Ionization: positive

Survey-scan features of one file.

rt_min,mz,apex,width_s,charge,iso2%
17.99,206.441,1.3e1,5,-,-
17.99,100.015,8.9e0,3,-,-
17.99,140.962,2.6e1,7,-,-
17.99,525.719,2.0e1,6,-,-
17.99,143.049,6.6e0,3,-,-
18.00,169.987,3.8e1,3,-,-
18.00,318.808,3.0e1,7,-,-
18.00,102.097,1.4e1,7,-,-
18.00,167.989,6.1e0,4,-,-
18.01,238.378,1.7e1,6,-,-
18.01,288.907,1.6e1,9,-,-
18.01,102.509,6.1e0,4,-,-
18.01,103.511,5.1e0,4,-,-
18.02,141.003,1.9e1,4,-,-
18.02,127.971,1.7e1,5,-,-
18.02,276.332,6.1e0,5,-,-
18.03,263.872,3.3e1,7,-,-
18.03,276.909,2.9e1,8,-,-
18.03,289.900,1.7e1,6,-,-
18.03,410.808,1.5e1,4,-,-
18.03,129.952,1.2e1,7,-,-
18.03,454.806,1.1e1,5,-,-
18.03,111.522,8.1e0,7,-,-
18.04,115.974,3.7e1,4,-,-
18.04,112.962,3.6e1,5,-,-
18.04,262.868,2.2e1,9,-,-
18.04,100.512,1.7e1,6,-,-
18.05,244.878,2.8e1,3,-,-
18.05,496.714,5.1e0,5,-,-
18.05,169.982,3.6e1,5,-,-
18.05,361.813,1.7e1,4,-,-
18.05,136.468,1.3e1,6,-,-
18.05,581.646,8.1e0,5,-,-
18.06,272.904,1.2e1,6,-,-
18.07,509.730,2.6e1,12,-,-
18.07,285.906,2.5e1,9,-,-
18.07,127.460,1.7e1,7,-,-
18.08,304.905,3.3e1,6,-,-
18.08,305.909,2.4e1,4,-,-
18.08,160.974,1.3e1,3,-,-
18.09,275.898,3.6e1,4,-,-
18.09,141.813,5.1e0,4,-,-
18.10,149.962,3.3e1,5,-,-
18.10,109.024,1.3e1,5,-,-
18.10,131.934,1.3e1,4,-,-
18.10,334.888,1.2e1,6,-,-
18.10,112.522,5.1e0,4,-,-
18.11,276.910,2.6e1,7,-,-
18.11,144.991,1.8e1,3,-,-
18.11,126.970,1.7e1,6,-,-
18.11,597.665,1.3e1,7,-,-
18.13,112.963,2.1e1,2,-,-
18.13,410.810,1.0e1,4,-,-
18.13,100.962,9.1e0,5,-,-
18.14,276.904,3.5e1,4,-,-
18.14,156.010,2.8e1,8,-,-
18.14,414.750,1.4e1,5,-,-
18.14,376.808,8.1e0,3,-,-
18.14,302.908,7.1e0,4,-,-
18.15,183.998,1.8e1,3,-,-
18.15,141.007,1.3e1,4,-,-
18.15,217.866,1.3e1,4,-,-
18.15,105.977,4.3e0,6,-,-
18.16,131.980,1.8e1,8,-,-
18.16,129.960,8.1e0,5,-,-
18.16,244.881,2.3e1,3,-,-
18.16,141.850,7.9e0,4,-,-
18.17,100.513,2.1e1,8,-,-
18.19,126.979,1.1e1,5,-,-
18.19,107.075,6.1e0,2,-,-
18.20,102.101,1.2e1,6,-,-
18.20,464.746,7.1e0,4,-,-
18.21,140.966,1.9e1,8,-,-
18.21,149.959,1.9e1,4,-,-
18.21,304.904,2.0e1,5,-,-
18.21,261.891,1.2e1,4,-,-
18.22,363.802,4.2e1,4,-,-
18.22,160.993,1.4e1,3,-,-
18.23,117.946,2.1e1,3,-,-
18.23,100.933,8.8e0,3,-,-
18.23,110.980,6.0e0,6,-,-
18.24,145.940,3.0e1,4,-,-
18.24,275.896,1.7e1,5,-,-
18.25,453.802,1.4e1,4,-,-
18.25,147.968,1.3e1,4,-,-
18.25,409.800,9.1e0,2,-,-
18.26,136.465,6.1e0,5,-,-
18.27,183.988,1.4e1,5,-,-
18.27,149.961,2.1e1,9,-,-
18.27,338.854,1.1e1,4,-,-
18.27,165.453,7.1e0,4,-,-
18.27,109.969,5.1e0,5,-,-
18.28,118.948,2.9e1,4,-,-
18.28,185.991,2.8e1,8,-,-
18.28,145.967,1.7e1,4,-,-
18.28,161.000,1.0e1,4,-,-
18.28,185.920,5.1e0,4,-,-
18.29,102.094,1.5e1,10,-,-
18.29,310.863,7.1e0,5,-,-
18.30,102.020,4.5e0,7,-,-
